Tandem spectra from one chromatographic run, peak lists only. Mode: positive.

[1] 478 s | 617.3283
Peak m/z:
617.330 497.380 381.706 469.281 311.288 566.326 615.387 385.310 377.210 234.223 564.371 555.352 371.236 319.174 360.217 537.377 233.177 560.519 177.129 259.244 265.197 295.185 611.316 349.203 472.368 614.459 372.284 295.885 437.232 499.333 497.239 525.305 601.354 486.304 529.311
Intensity:
999 52 35 33 32 32 29 28 26 25 25 24 22 22 22 22 21 21 20 20 19 19 19 19 19 19 18 17 17 17 17 17 17 17 17

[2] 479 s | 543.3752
Peak m/z:
447.284 389.255 313.205 437.230 331.203 448.288 525.279 424.251 414.290 225.082 199.087 330.193 467.200 528.985 517.312 177.106 407.260 449.373 495.969 476.291 233.172 371.227 451.243 369.189 505.347 507.104 534.321 262.097 405.255
Intensity:
999 486 446 325 308 226 211 204 200 194 181 181 181 170 159 153 151 148 148 140 134 133 133 131 131 127 127 125 125

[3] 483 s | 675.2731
Peak m/z:
675.270 575.505 581.458 381.149 467.178 453.169 553.226 367.143 673.264 540.218 482.292 481.296 376.218 383.090 309.187 379.337 295.125 296.116 549.360 672.362 328.117 353.228 234.183 284.271 598.513 496.707 539.205 377.222 415.232 311.113 492.735 203.135 207.115 405.223 623.371
Intensity:
999 505 333 309 273 265 254 251 161 152 149 143 134 131 128 127 124 124 124 124 121 121 114 113 113 111 110 107 107 105 104 103 101 101 100

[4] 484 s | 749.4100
Peak m/z:
749.409 648.471 481.301 650.490 323.145 649.488 647.487 647.457 746.621 600.721 482.295 315.177 369.700 645.917 747.452 439.366 745.412 708.469 587.467 560.278 632.900 611.345 256.004 279.180 746.953 715.412 416.930 595.358 287.112 737.351 735.123 462.279 477.791 375.237 703.481 747.489
Intensity:
999 107 28 25 24 19 18 17 17 17 15 15 15 14 14 14 14 13 13 13 13 12 12 12 12 11 11 11 11 11 11 11 10 10 10 10

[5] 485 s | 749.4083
Peak m/z:
749.406 648.479 649.481 481.296 650.488 746.457 576.511 247.215 747.496 647.513 312.305 319.268 746.965 254.822 701.412 645.399 746.728 184.069 333.837 627.399 471.267 323.153 295.113 698.334 710.909 566.324 311.291 329.225 692.410 321.292 535.352 704.423 353.211 513.178 409.310 732.477
Intensity:
999 37 31 29 17 14 13 13 12 12 12 12 12 11 11 11 11 11 11 11 11 10 10 10 10 9 9 9 9 9 9 9 8 8 8 8

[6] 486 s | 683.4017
Peak m/z:
603.444 604.452 605.451 538.379 419.140 321.104 681.477 676.384 572.324 586.339 627.406 259.979 653.406 680.906 552.315 619.048 633.742 264.149 349.294 681.421 348.200 208.101 453.263 649.927 322.194 380.273 606.424 311.134 506.291 451.306 291.216 205.118 250.126 437.221 239.068 373.147
Intensity:
999 351 107 63 61 57 57 56 55 52 51 50 50 49 48 47 47 44 44 44 43 43 42 42 41 41 41 40 40 40 39 39 38 38 38 37

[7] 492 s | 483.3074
Peak m/z:
483.307 357.239 358.241 481.297 355.220 210.939 399.331 339.301 301.056 398.733 374.236 444.838 355.252 229.098 398.276 197.096 337.163 359.250 379.244 359.200 375.238 464.246 326.273 356.245 385.303 313.269 361.207
Intensity:
999 338 89 83 29 27 27 26 25 25 24 20 19 18 18 17 17 16 16 15 15 15 14 13 13 10 10

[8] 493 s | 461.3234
Peak m/z:
459.302 317.247 318.248 221.224 229.159 271.242 191.105 233.158 217.193 375.287 461.322 173.126 255.187 379.301 192.106 381.344 216.146 231.138 205.128 267.096 173.103 187.145 187.113 458.354 319.206 428.336 319.265 220.213 295.202 219.137 185.007 327.196 341.293 262.195 309.225 282.228
Intensity:
999 655 433 296 242 231 218 215 137 137 133 132 125 116 113 106 104 102 98 97 96 94 91 90 88 86 81 78 78 73 72 68 65 64 60 58

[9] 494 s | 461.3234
Peak m/z:
459.304 221.221 317.245 205.120 191.106 318.250 381.311 257.163 328.809 241.134 215.143 427.312 284.273 325.142 349.172 403.329 192.165 325.275 382.245 219.211 233.155 260.133 191.176 224.210 320.133 447.280 458.339 192.105 191.142 391.222 444.255 267.957 406.270 270.090 354.328 222.228
Intensity:
999 620 601 341 224 220 192 171 162 160 155 153 151 149 148 146 140 140 140 139 137 135 128 126 124 123 123 117 116 116 116 103 92 87 59 57

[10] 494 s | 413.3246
Peak m/z:
413.321 319.190 191.106 337.207 173.098 192.111 241.154 251.181 393.322 213.123 377.312 227.144 243.146 203.140 209.132 309.210 353.359 224.159 355.211 338.201 173.138 175.107 199.109 223.157 313.285 227.114 259.255 351.224 229.155 241.191 366.281 183.119 325.799 270.158 214.126 401.152
Intensity:
999 185 181 167 136 86 77 61 61 60 57 54 54 53 52 51 51 51 50 48 48 48 45 44 42 42 41 40 39 38 38 37 37 36 34 33

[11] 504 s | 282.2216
Peak m/z:
282.220 254.243 211.135 280.138 210.132 238.276 268.107 212.144
Intensity:
999 308 210 165 150 136 128 106

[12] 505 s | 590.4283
Peak m/z:
280.155 244.131 530.356 281.139 524.315 417.235 447.295 587.307 278.140 588.356 295.220 329.201 526.300 246.228 185.043 467.792 532.342 268.128 266.140 433.236 351.215 399.414 494.289 425.284 262.136 588.651 268.153 463.274 470.312 267.175 282.152 251.185 447.092 337.167 451.241 401.289
Intensity:
999 783 583 508 487 483 454 454 449 437 429 412 408 395 387 350 350 341 337 337 329 329 320 308 304 300 287 287 287 283 283 266 266 262 258 254

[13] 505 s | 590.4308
Peak m/z:
530.343 588.428 280.155 588.332 587.418 532.349 493.411 529.275 295.227 336.216 554.317 483.293 587.325 416.274 427.344 459.385 282.275 561.398 240.242 175.134 342.213 559.317 482.293 419.254 234.147 251.092 573.465 359.220 548.363 349.275 233.180 419.322 479.277 588.290 397.342 407.230
Intensity:
999 782 594 527 476 460 429 397 342 342 342 334 334 322 315 315 311 307 303 299 299 295 291 287 283 275 271 259 259 252 244 244 236 228 224 216

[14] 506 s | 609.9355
Peak m/z:
505.330 607.344 447.301 607.437 563.379 331.217 389.250 576.681 367.215 390.256 313.218 448.301 241.100 608.360 447.522 308.298 268.270 401.332 554.415 463.254 293.135 319.173 545.364 368.267 180.171 380.239 272.104 540.359 594.323 283.274 355.341 521.347 575.388
Intensity:
999 889 578 515 485 471 445 372 345 342 335 332 319 309 305 299 295 285 282 266 262 262 259 252 249 246 239 236 236 229 219 216 212

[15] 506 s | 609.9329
Peak m/z:
447.295 389.253 506.351 331.204 529.408 503.325 391.254 573.401 365.206 563.376 505.340 545.372 307.128 531.412 302.216 583.321 594.412 607.319 187.003 308.103 508.368 233.183 492.332 548.454 177.061 345.202 397.308 463.308 310.236 449.516 505.404 336.169 309.231 348.184 255.158 313.191
Intensity:
999 645 381 372 360 357 348 336 327 321 315 315 300 294 285 276 272 272 266 266 263 260 254 254 251 242 239 239 236 236 230 227 224 218 209 209

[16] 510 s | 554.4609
Peak m/z:
239.143 299.061 285.011 223.061 355.067 463.282 267.017 472.281 249.116 287.002 360.023 422.716 229.096 292.167 520.357 268.987 551.427 326.156 266.997 212.255 241.123 356.089 301.068 236.110 213.067 228.021 540.280 303.020 305.011 286.003 319.172 283.168 374.079 281.052 327.183 357.042
Intensity:
999 659 637 532 309 212 204 192 182 178 178 178 176 176 174 172 170 166 164 162 146 144 139 133 131 131 123 121 117 115 115 113 111 109 105 103

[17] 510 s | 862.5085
Peak m/z:
804.547 745.481 621.489 746.487 599.493 806.554 433.310 805.561 600.506 449.295 601.503 622.483 807.551 817.197 507.332 317.255 262.052 434.326 371.245 662.469 859.612 696.841 305.214 683.482 272.066 247.238 767.461 805.614 477.301 505.329 667.403 820.519 464.283 492.798 184.071 209.142
Intensity:
999 500 401 372 332 213 202 201 176 137 128 123 122 107 104 98 84 82 81 78 78 77 77 76 74 71 71 71 67 67 67 67 67 66 64 63

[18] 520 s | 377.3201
Peak m/z:
377.315 197.133 195.114 339.223 237.159 299.024 223.156 309.254 300.236 199.151 341.299 228.980 336.172 357.238 375.141 211.140 252.170 362.246 346.275 333.135 375.167 251.188
Intensity:
999 196 161 143 124 123 115 114 102 100 100 98 93 92 82 81 81 79 75 72 69 63

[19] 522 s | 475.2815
Peak m/z:
475.281 367.223 315.233 368.227 316.233 191.108 231.140 245.149 177.160 195.059 220.046 242.135 199.114 201.155 307.127 197.132 285.180 346.139 250.064 266.035 251.898 218.160 343.264 233.150 404.426 282.157 313.822 228.148 246.136 219.134 363.191 227.176 239.912 220.214 248.153 323.213
Intensity:
999 634 395 266 191 170 91 88 72 72 69 65 57 57 56 55 54 53 50 49 44 42 42 41 40 39 38 35 34 32 32 31 30 30 27 25

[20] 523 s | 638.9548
Peak m/z:
635.412 637.414 387.234 410.764 621.418 577.394 447.295 274.211 564.373 637.329 636.410 389.250 390.261 271.189 505.343 523.296 297.275 384.163 430.322 350.314 519.299 353.190 403.256 431.254 388.236 500.294 550.340 619.433 393.321 298.284 505.295 493.312 496.305 355.199 365.286 563.359
Intensity:
999 946 929 841 765 707 695 672 660 648 637 625 619 614 608 608 579 567 567 549 532 514 508 502 491 485 485 485 473 467 456 444 438 432 403 397

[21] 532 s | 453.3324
Peak m/z:
453.333 436.350 368.361 435.332 218.123 221.165 227.179 283.950 451.403 229.193 412.357 185.129 451.294 377.316 339.230 374.839
Intensity:
999 161 143 129 125 125 124 109 93 86 86 85 85 81 59 52

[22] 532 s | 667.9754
Peak m/z:
447.291 621.420 505.334 389.251 563.377 233.177 487.325 291.218 448.299 290.104 216.159 390.249 603.535 483.289 499.789 561.364 618.758 481.941 514.806 665.472 569.357 437.165 367.274 261.109 377.222 445.267 449.304 399.272 545.383 535.013 439.323 483.360 507.326
Intensity:
999 617 595 476 410 252 211 206 200 180 175 175 173 163 163 163 161 158 156 156 154 151 144 142 142 142 139 132 132 129 127 127 127

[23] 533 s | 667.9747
Peak m/z:
505.338 563.377 389.245 621.411 233.172 429.286 371.246 447.298 291.210 652.459 483.367 314.198 520.817 277.850 523.247 545.789 483.337 449.301 661.442 367.262 603.400 565.370 625.027 448.295 569.744 313.198 387.237 640.337 666.400 393.261 255.158 569.338 379.248 430.793 654.414 331.199
Intensity:
999 886 761 661 646 634 576 524 423 405 393 381 360 353 344 329 323 320 317 314 314 295 295 292 280 277 277 274 274 265 250 250 241 241 235 219

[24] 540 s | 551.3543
Peak m/z:
551.359 491.336 379.218 492.322 327.106 185.078 437.209 439.224 193.015 319.180 194.083 519.986 321.217 173.996 382.059 380.194 241.219 365.204 549.334 261.086 549.371 256.867 402.325 493.514 243.842 286.004 492.362 309.104 385.252 393.221 503.304 410.280 448.360 340.292 407.219 504.378
Intensity:
999 675 269 166 153 149 139 130 111 105 96 95 88 82 79 78 77 74 73 72 71 70 66 66 65 64 64 58 56 55 55 54 54 53 53 53

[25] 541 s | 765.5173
Peak m/z:
576.504 577.506 763.451 765.517 575.501 578.515 184.074 722.479 283.188 443.213 763.551 641.242 447.291 627.504 579.524 721.474 263.213 326.271 337.164 585.364 621.485 351.276 607.903 640.403 240.235 347.201 762.503 570.413 761.488 247.186 338.182 666.912 565.364 759.411 363.191 550.853
Intensity:
999 829 244 209 170 169 164 135 127 115 114 111 109 105 104 102 101 99 99 98 96 95 95 91 88 88 88 85 84 83 83 83 82 82 81 81

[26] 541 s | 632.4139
Peak m/z:
632.411 474.469 572.391 211.097 516.328 280.149 308.147 293.172 492.488 460.259 630.383 208.208 362.194 520.299 493.481 206.192 272.119 475.465 260.151 496.832 515.277 369.232 476.475 253.180 209.208 550.443 581.343 266.139 358.197 544.243 187.084 575.355 614.460 365.266 223.094 435.231
Intensity:
999 834 422 404 361 347 302 250 217 179 179 174 168 163 154 151 151 148 146 141 141 138 135 134 132 130 130 129 126 126 124 124 121 119 116 112

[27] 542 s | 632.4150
Peak m/z:
632.409 474.465 572.388 475.475 520.288 308.155 244.134 211.101 208.201 493.478 492.477 212.111 372.230 529.332 213.103 312.156 630.385 209.217 246.146 573.388 394.321 200.094 350.208 201.094 397.284 506.425 516.336 238.174 305.206 308.300 336.218 406.020 292.154 229.108 266.136 571.398
Intensity:
999 573 463 292 260 252 186 181 163 137 130 127 126 126 119 115 115 111 110 110 109 107 107 106 104 100 99 98 98 97 96 96 94 92 91 89

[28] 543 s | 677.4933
Peak m/z:
674.768 675.455 331.236 223.146 194.132 577.511 558.332 233.176 609.385 184.075 221.151 279.019 638.378 199.096 292.221 540.324 675.384 190.090 385.229 675.117 450.234 674.461 333.224 435.756 487.324 331.179 451.114 621.186 175.131 391.226 565.841 411.317 185.082 313.263 314.134 586.864
Intensity:
999 874 657 638 601 578 560 504 500 486 476 439 435 430 416 416 402 393 388 388 384 384 365 365 365 356 352 352 347 328 328 315 310 310 305 305

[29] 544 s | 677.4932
Peak m/z:
674.462 675.455 184.074 233.175 337.290 548.393 491.372 195.141 240.090 435.359 599.704 674.610 576.506 264.151 421.270 522.403 528.314 173.114 221.132 330.976 184.887 457.209 617.391 295.241 478.229 549.394 301.169 379.169 638.432 639.856 331.212 367.269 617.360 281.230 442.252 459.274
Intensity:
999 707 567 267 258 258 203 197 193 188 188 180 178 171 171 171 171 165 161 161 159 159 159 157 157 157 155 155 155 155 152 152 152 150 146 146

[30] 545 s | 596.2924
Peak m/z:
596.293 498.285 201.094 497.282 265.146 517.365 576.377 515.287 594.363 393.178 178.057 296.288 427.245 568.433 561.400 429.365 333.266 259.197 285.174 450.301 593.367 203.181 594.412 244.013 433.292 191.184 346.291 441.224 371.102 342.234 513.333 531.371 569.805 577.411 315.117 299.195
Intensity:
999 57 54 50 43 38 37 37 34 34 33 33 32 31 31 30 29 29 28 28 28 28 27 27 27 27 27 27 26 26 26 25 25 25 24 24

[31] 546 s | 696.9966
Peak m/z:
693.446 331.203 233.175 679.453 576.499 505.335 622.419 506.330 215.141 447.292 599.520 389.248 695.455 216.171 601.521 693.528 597.488 694.446 448.297 598.483 621.410 407.305 177.120 480.222 493.295 292.229 263.186 367.287 563.373 436.939 564.379 168.054 385.313 694.700 657.355 561.390
Intensity:
999 780 764 581 529 506 506 487 465 401 371 362 357 349 346 346 343 343 329 307 299 290 282 282 271 269 266 257 246 244 244 241 238 238 232 227

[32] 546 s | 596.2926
Peak m/z:
596.291 239.094 497.264 473.375 221.150 299.060 295.151 196.070 593.460 201.125 446.280 304.133 283.249 547.329 317.199 281.056 550.309 594.229 240.092 529.321 578.371 402.978 285.006 355.069 565.360 592.367 286.999 235.130 363.314 593.491 337.241 410.193 259.051 313.291 546.257 239.172
Intensity:
999 138 105 103 100 100 99 98 94 93 88 87 84 83 78 76 76 74 72 70 70 68 67 67 67 67 66 65 64 64 62 62 59 57 57 56

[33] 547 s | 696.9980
Peak m/z:
360.323 361.324 563.368 599.504 447.288 695.458 389.247 506.336 331.207 597.498 425.318 679.459 367.267 505.344 612.261 205.161 371.232 448.292 517.628 175.144 402.073 291.215 362.331 185.129 693.601 292.213 233.178 664.655 265.247 681.483 509.382 234.175 491.369 309.235 600.515 641.396
Intensity:
999 169 106 80 73 69 66 62 61 56 55 54 52 49 48 47 47 46 46 42 42 42 41 40 40 39 36 36 35 34 33 32 31 31 31 31

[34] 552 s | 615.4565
Peak m/z:
615.455 335.218 613.445 317.207 273.175 336.226 586.366 492.356 611.112 611.283 307.227 378.147 187.126 612.597 312.297 189.168 505.338 473.172 566.365 337.240 338.360 563.349 609.142 273.030 339.283 175.139 439.236 539.184 230.930 387.241 236.128
Intensity:
999 653 360 276 191 177 168 148 148 148 146 143 139 133 131 130 125 120 120 116 116 116 116 113 110 108 108 105 101 99 95

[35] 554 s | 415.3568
Peak m/z:
415.360 397.351 398.354 379.332 201.131 211.144 380.333 281.229 247.113 175.105 261.257 229.195 413.215 225.168 271.203 229.161 339.298 299.295 301.251 213.168 175.134 297.259 231.174 219.210 244.185 345.323 203.175 289.251 202.129 187.112 259.209 221.228 257.189 282.246 208.092 247.170
Intensity:
999 365 206 203 194 144 128 126 120 116 116 114 113 110 106 96 94 92 89 88 86 82 80 78 77 77 76 76 73 72 71 70 68 68 65 64

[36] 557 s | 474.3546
Peak m/z:
474.353 362.232 250.107 363.233 228.102 329.235 422.308 226.111 216.095 364.349 297.180 431.239 317.214 307.105 449.795 224.060 334.984 329.210 375.210
Intensity:
999 846 174 121 83 80 75 72 62 49 48 48 48 43 42 41 39 38 33

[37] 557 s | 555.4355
Peak m/z:
236.128 254.136 190.126 237.130 208.133 391.277 553.845 398.875 375.320 207.035 227.039 184.077 355.062 263.237 367.276 194.118 216.138 299.064 234.107 305.072 309.223 206.116 279.165 319.028 191.111 270.985 252.135 289.045 241.093 275.150 440.353 181.146 218.114 306.200 488.290 367.139
Intensity:
999 585 307 250 198 98 94 82 74 71 58 56 56 55 54 53 53 52 51 50 50 47 47 47 44 44 44 43 42 42 42 41 41 41 40 39

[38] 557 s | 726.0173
Peak m/z:
364.354 233.171 389.248 386.340 563.377 413.270 393.297 505.330 337.103 425.314 621.419 366.287 589.529 365.354 587.505 723.431 722.794 407.304 337.233 367.266 575.516 622.417 679.467 561.348 680.455 432.249 352.198 585.536 581.351 319.187 293.229 324.180 447.302 313.198 390.257 573.319
Intensity:
999 336 290 257 233 229 196 162 156 153 148 136 130 128 128 128 125 122 118 112 108 105 105 99 99 95 94 94 93 91 88 88 88 86 86 86

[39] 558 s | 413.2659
Peak m/z:
301.139 189.015 413.263 395.365 396.372 253.198 201.164 199.149 397.343 239.176 213.160 275.235 190.023 302.165 394.317 241.194 354.966 269.193 215.172 411.315 353.311 184.128 221.005 264.034 309.218 175.152 254.202 173.101 186.133 255.209 410.377 340.234 303.142 355.330 387.777 199.109
Intensity:
999 622 600 415 218 184 166 132 127 114 113 109 106 99 96 92 88 87 81 81 79 76 73 72 68 65 62 61 61 61 55 54 50 50 46 42

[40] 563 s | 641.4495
Peak m/z:
477.316 478.325 281.141 263.132 556.882 510.465 388.268 235.131 336.352 469.307 334.165 302.794 317.177 357.222 641.442 455.122 524.475 252.096 512.300 522.391 225.133 322.172 334.196 389.266 294.173 638.467 431.274 205.169 263.232 420.289 333.198 520.443 407.122 476.159 524.446 638.565
Intensity:
999 229 220 181 143 134 131 129 129 125 124 122 121 121 119 114 114 112 112 110 102 97 97 93 87 87 86 83 83 78 77 77 76 76 76 76

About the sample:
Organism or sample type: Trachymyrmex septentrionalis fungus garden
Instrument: maXis
Extract: dichloromethane/methanol
Material: fungus garden
Method: C18 reversed phase, ESI, maXis Q-TOF
Dataset: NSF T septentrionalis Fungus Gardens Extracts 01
